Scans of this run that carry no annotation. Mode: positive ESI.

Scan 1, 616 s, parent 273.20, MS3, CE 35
#1 127.978: 165
#2 128.891: 34
#3 225.091: 1000
#4 227.104: 35
#5 237.093: 41
#6 255.214: 100
#7 256.229: 51

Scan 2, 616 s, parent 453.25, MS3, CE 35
#1 146.959: 84
#2 225.210: 816
#3 255.228: 61
#4 273.125: 46
#5 391.400: 36
#6 417.126: 53
#7 435.252: 1000
#8 436.226: 65

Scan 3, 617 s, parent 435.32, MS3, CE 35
#1 128.120: 49
#2 129.841: 30
#3 164.158: 58
#4 192.143: 35
#5 225.207: 1000
#6 237.114: 48
#7 255.172: 223
#8 273.185: 272
#9 417.375: 82
#10 418.208: 196

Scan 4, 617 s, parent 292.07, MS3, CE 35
#1 146.892: 42
#2 213.097: 35
#3 225.100: 183
#4 226.144: 1000
#5 256.010: 48
#6 274.131: 684

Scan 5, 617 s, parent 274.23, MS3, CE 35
#1 127.986: 67
#2 129.042: 45
#3 194.159: 45
#4 210.234: 66
#5 225.186: 81
#6 226.120: 1000
#7 228.244: 56
#8 238.252: 79
#9 256.187: 129

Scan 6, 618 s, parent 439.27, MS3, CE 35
#1 193.023: 117
#2 210.992: 154
#3 241.140: 32
#4 276.267: 33
#5 398.843: 62
#6 403.032: 53
#7 421.310: 1000
#8 422.289: 82

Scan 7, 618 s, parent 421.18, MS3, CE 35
#1 127.764: 98
#2 150.238: 95
#3 178.193: 304
#4 210.988: 665
#5 223.195: 544
#6 224.105: 412
#7 241.087: 1000
#8 242.294: 130
#9 259.106: 448
#10 301.107: 137
#11 308.112: 69
#12 375.260: 721
#13 377.599: 164
#14 385.175: 139
#15 402.979: 136
#16 404.269: 572

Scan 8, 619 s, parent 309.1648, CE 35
#1 225.136: 235
#2 273.127: 356
#3 291.187: 1000

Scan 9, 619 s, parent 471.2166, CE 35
#1 225.115: 255
#2 435.219: 484
#3 453.266: 1000

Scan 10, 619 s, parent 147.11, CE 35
#1 129.081: 132
#2 129.995: 1000

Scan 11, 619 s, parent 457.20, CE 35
#1 211.220: 54
#2 241.037: 37
#3 259.024: 31
#4 277.318: 57
#5 403.180: 125
#6 421.282: 767
#7 439.317: 1000

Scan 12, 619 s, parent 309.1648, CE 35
#1 226.133: 234
#2 272.811: 34
#3 274.182: 420
#4 286.834: 38
#5 288.023: 34
#6 292.200: 1000

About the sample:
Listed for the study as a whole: food metagenome, blank sample
Instrument: LTQ-FT (Thermo Fisher Scientific)
This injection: food: Yogurt; organism: food metagenome
Study: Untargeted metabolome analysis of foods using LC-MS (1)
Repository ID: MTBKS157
